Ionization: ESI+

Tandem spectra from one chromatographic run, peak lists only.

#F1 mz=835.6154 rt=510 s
mz,intensity
137.135,11
197.084,10
397.213,10
427.237,10
462.274,11
541.976,12
572.656,11
651.540,11
717.334,10
721.469,10
758.951,10
831.582,34
832.521,26
832.621,11
833.469,11
833.566,46
833.615,20
835.608,100

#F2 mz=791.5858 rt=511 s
mz,intensity
109.101,6
117.090,8
227.198,10
241.147,7
245.145,16
307.164,6
310.300,7
311.293,8
318.221,8
349.258,6
606.381,7
748.570,8
787.533,21
787.582,12
788.546,8
788.617,12
789.553,22
791.580,100

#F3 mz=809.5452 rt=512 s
mz,intensity
99.048,7
197.111,5
323.083,6
329.234,5
367.116,11
417.285,16
417.338,6
461.312,5
462.321,6
488.362,7
697.433,12
698.437,5
805.575,12
806.516,7
806.567,7
807.475,5
807.574,12
809.546,100

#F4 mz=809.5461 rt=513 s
mz,intensity
79.051,8
303.235,7
329.227,7
331.233,11
367.114,7
373.261,25
417.294,10
461.309,7
697.427,9
721.503,7
790.576,7
804.574,10
805.572,22
806.599,7
807.484,7
807.563,17
807.613,9
809.547,100

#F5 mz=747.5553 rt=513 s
mz,intensity
119.088,8
123.113,10
132.994,9
144.080,11
279.113,11
295.123,9
352.225,8
459.288,8
618.425,10
711.528,9
732.480,9
744.501,17
744.578,15
744.783,17
745.533,15
745.572,19
745.822,8
747.560,100

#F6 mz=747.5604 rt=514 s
mz,intensity
108.084,8
117.086,9
295.704,8
309.275,8
331.164,11
366.789,9
439.321,8
474.002,9
582.407,9
589.725,9
611.419,13
714.378,8
743.527,14
743.990,9
744.565,9
745.490,15
745.543,29
747.550,100

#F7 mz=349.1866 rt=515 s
mz,intensity
89.062,100
127.148,56
187.085,62
282.291,56
324.976,65
347.090,53

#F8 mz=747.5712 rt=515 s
mz,intensity
135.111,11
137.108,9
192.942,10
321.132,10
383.315,9
407.370,16
431.237,10
517.393,10
651.532,13
743.518,9
743.574,13
744.006,11
744.556,10
744.590,11
745.018,14
745.521,15
745.560,19
747.564,100

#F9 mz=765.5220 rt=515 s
mz,intensity
133.086,4
137.101,6
200.977,4
279.061,6
323.086,6
330.223,5
367.116,7
373.246,6
423.365,5
653.396,15
654.135,5
701.410,6
757.082,5
761.530,5
761.597,9
762.555,8
763.540,17
765.522,100

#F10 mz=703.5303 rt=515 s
mz,intensity
95.082,10
117.089,6
127.110,7
175.113,7
185.110,6
299.311,7
331.193,6
367.301,6
387.119,7
613.855,7
689.259,6
699.541,7
700.477,9
700.547,10
701.406,11
701.496,13
701.533,20
703.525,100

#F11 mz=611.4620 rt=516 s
mz,intensity
74.940,6
135.038,7
179.141,8
189.162,11
283.179,8
284.269,7
309.215,8
327.260,7
423.364,100
424.367,25
425.360,7
608.373,9
608.421,15
608.507,9
608.888,7
609.328,8
609.449,10
609.507,7

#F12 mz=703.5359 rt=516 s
mz,intensity
89.061,10
99.054,8
137.075,8
153.096,7
165.127,9
211.154,9
227.129,7
244.171,10
320.106,8
329.873,7
415.208,8
419.220,9
616.637,7
697.480,7
700.107,9
700.493,13
701.494,27
703.536,100

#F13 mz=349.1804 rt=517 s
mz,intensity
107.059,24
123.116,29
198.888,21
233.153,25
236.930,21
293.161,31
310.321,34
332.209,30
333.195,33
333.224,24
347.165,51
347.217,100

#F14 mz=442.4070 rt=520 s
mz,intensity
112.117,21
114.089,16
115.965,24
137.131,21
147.118,26
148.101,21
149.130,39
177.162,19
185.892,17
191.171,26
235.167,16
240.900,14
260.248,16
282.270,16
328.281,16
329.834,19
333.830,25
442.401,100

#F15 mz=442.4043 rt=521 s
mz,intensity
109.100,72
123.041,43
149.132,51
155.124,30
173.084,35
181.080,32
224.200,65
237.070,43
264.233,54
273.256,39
281.274,33
304.267,33
311.308,32
333.203,39
347.789,52
376.167,48
440.208,43
442.409,100

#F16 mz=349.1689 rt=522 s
mz,intensity
83.083,88
154.090,96
261.144,100
271.124,100
293.148,96
304.153,75
344.397,92
347.168,75

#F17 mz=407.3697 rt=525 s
mz,intensity
109.098,7
123.115,6
145.108,6
147.117,29
149.138,5
165.162,5
171.118,5
191.185,7
203.178,46
204.169,5
217.197,10
219.198,7
239.086,7
241.196,5
243.207,7
309.261,12
405.794,6
407.368,100

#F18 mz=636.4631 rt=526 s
mz,intensity
108.089,14
185.107,10
285.204,18
310.332,10
311.257,10
311.295,8
437.382,9
469.276,11
522.329,18
555.397,11
582.707,9
617.450,72
618.466,23
632.926,10
633.442,100
633.906,10
633.940,21
634.445,44

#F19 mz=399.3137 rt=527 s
mz,intensity
113.073,4
117.961,4
121.100,3
123.040,5
137.055,4
146.003,3
190.899,3
233.161,3
237.115,9
244.149,3
282.279,11
322.314,4
357.979,5
397.292,8
397.335,8
399.309,100

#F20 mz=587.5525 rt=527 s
mz,intensity
87.040,5
113.071,7
143.096,7
199.172,8
281.316,5
282.276,6
293.091,5
309.331,11
310.305,9
337.282,10
352.081,6
407.375,6
411.360,13
475.182,6
558.015,8
584.443,6
585.468,8
587.548,100

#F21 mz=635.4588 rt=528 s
mz,intensity
89.055,10
132.974,11
211.099,44
267.252,11
283.264,11
365.181,14
423.366,13
452.287,15
467.240,11
617.454,29
618.461,25
618.525,13
619.445,11
631.911,12
632.477,14
633.313,14
633.443,96
635.466,100

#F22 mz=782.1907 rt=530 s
mz,intensity
83.047,10
173.082,10
285.015,15
290.078,10
297.089,10
307.171,11
356.071,12
363.014,10
373.102,10
431.097,11
471.345,12
731.768,12
778.556,19
779.529,13
779.578,17
780.052,13
780.598,14
782.188,100

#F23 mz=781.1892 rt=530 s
mz,intensity
152.094,11
209.104,11
225.041,26
285.016,19
287.006,12
297.082,17
343.031,11
356.080,11
371.091,13
372.106,16
373.084,9
398.744,10
521.132,9
611.417,10
777.561,18
778.256,9
779.571,22
781.183,100

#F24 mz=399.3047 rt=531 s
mz,intensity
113.071,2
137.043,3
205.961,4
209.981,3
210.079,3
218.019,4
238.134,4
265.145,2
282.278,9
297.158,5
311.315,3
331.168,4
351.835,3
352.664,4
383.399,3
397.362,10
397.459,9
399.307,100

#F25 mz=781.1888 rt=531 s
mz,intensity
156.103,9
166.131,8
235.115,8
243.181,10
252.084,9
287.026,8
299.068,8
371.104,30
373.104,25
446.116,8
461.302,8
505.104,9
509.418,8
705.434,8
777.562,15
778.548,12
779.571,22
781.180,100

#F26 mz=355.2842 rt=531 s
mz,intensity
99.065,9
124.118,5
175.134,8
183.060,5
183.084,8
223.106,6
277.149,7
277.197,5
283.119,5
317.091,5
326.923,5
337.155,5
346.846,6
353.215,6
353.242,8
353.355,31
355.283,100

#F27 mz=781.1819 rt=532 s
mz,intensity
108.086,10
223.066,10
356.079,14
357.075,9
371.096,14
372.103,23
445.116,14
606.379,10
608.396,10
612.386,10
629.077,9
777.597,15
778.517,17
778.589,18
779.464,15
779.540,12
779.583,21
781.191,100

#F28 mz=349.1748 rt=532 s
mz,intensity
190.097,62
265.148,65
266.139,100
320.008,77
321.123,81
347.138,62

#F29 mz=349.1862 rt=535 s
mz,intensity
127.075,4
151.098,3
163.112,5
181.055,4
224.160,6
251.118,4
261.089,3
263.131,3
333.204,5
347.146,3
347.213,3
349.183,100

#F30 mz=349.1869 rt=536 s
mz,intensity
115.992,7
173.154,6
221.079,6
293.175,5
333.159,7
347.181,12
347.217,5
349.183,100

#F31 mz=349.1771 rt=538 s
mz,intensity
162.994,53
181.086,72
249.111,66
257.014,100
333.228,56
347.223,62
347.251,59

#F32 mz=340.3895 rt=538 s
mz,intensity
86.062,8
88.074,3
97.057,3
98.987,4
109.102,2
126.064,4
149.130,4
152.079,2
257.231,3
280.273,4
284.814,3
299.022,4
321.293,3
322.332,6
324.286,2
338.344,12
338.383,6
340.395,100

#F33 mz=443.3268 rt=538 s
mz,intensity
101.050,29
132.986,33
136.084,22
157.088,34
174.957,26
190.985,21
223.206,21
277.135,28
281.055,26
287.260,24
291.197,21
310.292,22
315.924,43
380.431,25
381.156,25
383.354,50
438.885,22
441.336,100

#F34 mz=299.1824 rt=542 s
mz,intensity
96.047,8
123.028,8
181.161,6
195.098,6
217.878,5
248.247,6
253.170,5
254.138,7
263.199,7
282.278,5
283.171,5
297.143,10
299.183,100

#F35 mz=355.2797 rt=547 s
mz,intensity
83.086,4
116.068,6
188.911,4
190.902,5
201.014,5
281.206,4
282.276,6
338.288,6
342.174,7
351.840,5
353.346,4
355.280,100

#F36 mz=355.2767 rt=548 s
mz,intensity
103.064,5
113.058,11
133.085,6
165.132,6
172.047,5
187.952,7
190.896,6
203.122,6
296.126,6
310.151,6
311.059,9
353.198,7
353.356,10
355.279,100

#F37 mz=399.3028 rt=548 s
mz,intensity
82.945,3
113.071,2
137.067,3
163.075,2
179.047,4
204.979,3
208.913,3
209.118,3
222.970,2
233.198,2
267.165,3
311.153,3
324.337,2
358.977,2
397.291,4
397.322,5
397.357,3
399.308,100

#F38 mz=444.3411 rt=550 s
mz,intensity
149.127,11
155.108,12
156.141,12
181.090,14
204.100,16
209.015,13
283.117,13
299.108,13
311.148,11
311.320,13
351.130,11
398.831,16
404.972,11
425.383,16
428.880,11
442.180,15
444.337,100

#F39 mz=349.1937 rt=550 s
mz,intensity
124.059,55
125.094,28
151.094,38
191.019,25
251.111,30
267.154,30
306.894,33
333.201,38
347.170,100

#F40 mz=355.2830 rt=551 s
mz,intensity
184.883,5
190.896,7
191.065,4
256.079,6
283.281,4
285.182,7
295.144,6
307.219,6
332.880,5
353.261,5
353.354,4
355.283,100

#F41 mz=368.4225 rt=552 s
mz,intensity
86.061,7
95.085,5
113.071,5
186.950,6
223.099,7
272.098,6
338.214,6
351.201,7
366.415,9
368.425,100

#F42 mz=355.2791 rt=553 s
mz,intensity
137.132,6
185.039,7
231.128,7
258.127,7
286.808,9
297.164,6
335.098,8
353.139,4
353.203,9
353.263,13
353.349,4
355.283,100

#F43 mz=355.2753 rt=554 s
mz,intensity
74.936,6
113.094,7
117.945,4
133.082,4
155.064,5
191.100,5
225.109,5
349.070,4
353.153,5
353.263,10
353.353,4
355.280,100

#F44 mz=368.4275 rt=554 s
mz,intensity
81.073,12
85.102,9
98.977,7
113.068,13
132.095,8
151.145,7
203.053,10
239.234,7
251.167,7
318.129,5
320.907,7
366.236,9
368.426,100

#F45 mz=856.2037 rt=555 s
mz,intensity
121.099,12
223.057,15
224.175,13
299.062,17
336.151,13
355.063,24
357.066,28
372.092,16
373.105,19
390.302,20
431.087,22
445.113,16
448.116,16
488.850,20
521.050,14
792.042,12
853.638,16
856.212,100

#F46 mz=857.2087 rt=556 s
mz,intensity
131.076,8
203.052,7
223.067,8
273.192,10
359.029,8
371.111,8
395.037,9
516.356,11
561.262,8
689.626,8
774.939,8
787.274,9
811.571,8
853.924,8
854.596,10
855.208,100
855.626,9
857.219,46

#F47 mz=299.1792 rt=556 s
mz,intensity
113.061,5
133.088,12
159.115,7
174.117,9
183.007,5
183.116,5
187.065,10
252.882,5
258.169,5
268.000,6
286.153,6
297.169,7
297.221,7
299.182,100

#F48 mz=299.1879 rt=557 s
mz,intensity
107.091,83
132.987,56
133.086,51
221.226,61
244.215,46
297.235,100

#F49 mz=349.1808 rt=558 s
mz,intensity
194.069,4
261.148,4
263.118,4
291.258,4
313.080,5
315.169,4
347.160,9
347.197,7
349.184,100

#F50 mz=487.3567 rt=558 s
mz,intensity
150.043,78
153.053,100
197.083,68
210.124,92
221.066,65
223.097,62
251.090,51
283.269,65
289.140,68
318.991,54
322.912,51
323.125,54
349.137,62
352.256,46
357.148,68
362.006,51
362.242,49
431.217,49

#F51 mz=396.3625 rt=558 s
mz,intensity
109.078,34
113.078,49
114.074,28
131.082,100
147.112,30
149.134,34
169.045,24
180.129,25
226.955,22
231.037,26
249.152,22
257.143,30
330.998,32
339.156,24
351.828,28
394.176,24
394.426,28
396.359,70

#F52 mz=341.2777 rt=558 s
mz,intensity
80.943,57
96.094,57
114.955,78
121.058,76
137.049,54
143.148,100
167.106,49
174.096,51
181.125,49
197.088,51
203.051,51
282.279,59
296.284,73

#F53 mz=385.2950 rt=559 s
mz,intensity
163.972,4
184.162,6
197.078,5
203.064,5
217.005,6
217.066,5
231.057,7
245.103,5
255.113,4
331.231,6
338.342,12
339.352,5
343.331,7
346.222,7
352.179,5
383.255,10
383.435,5
385.292,100

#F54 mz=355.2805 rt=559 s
mz,intensity
82.942,7
120.984,8
181.084,6
188.908,7
190.908,5
297.128,5
310.169,6
314.139,6
353.274,15
355.283,100

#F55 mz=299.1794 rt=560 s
mz,intensity
89.061,9
109.066,8
132.979,8
185.093,7
195.099,7
214.143,6
253.178,8
253.253,6
263.158,6
279.229,8
282.141,7
283.178,11
284.074,7
297.145,8
297.171,8
297.197,7
299.183,100

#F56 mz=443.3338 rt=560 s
mz,intensity
109.958,4
113.083,7
123.044,6
133.086,4
142.969,4
164.991,4
177.090,5
195.076,5
226.964,6
235.168,5
305.158,4
337.213,5
342.011,4
419.970,3
441.200,4
441.246,4
441.364,3
443.336,100

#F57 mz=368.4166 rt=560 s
mz,intensity
111.009,37
123.039,51
130.095,100
131.076,57
135.074,43
197.080,49
201.023,71
214.224,53
329.055,37
349.200,33
350.297,49
366.130,39
366.177,35
366.401,90

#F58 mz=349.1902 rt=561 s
mz,intensity
141.065,77
199.030,55
205.117,94
252.128,58
265.145,58
273.096,52
290.123,61
347.136,100
347.178,94
347.198,97
347.242,58

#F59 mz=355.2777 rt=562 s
mz,intensity
149.069,5
151.035,9
178.903,9
188.098,7
190.925,6
236.095,6
293.141,7
299.223,6
353.225,5
353.265,8
353.348,22
355.280,100

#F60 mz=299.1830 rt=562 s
mz,intensity
83.086,4
111.077,6
118.080,5
198.932,4
253.176,4
283.174,5
284.047,6
297.165,7
299.182,100
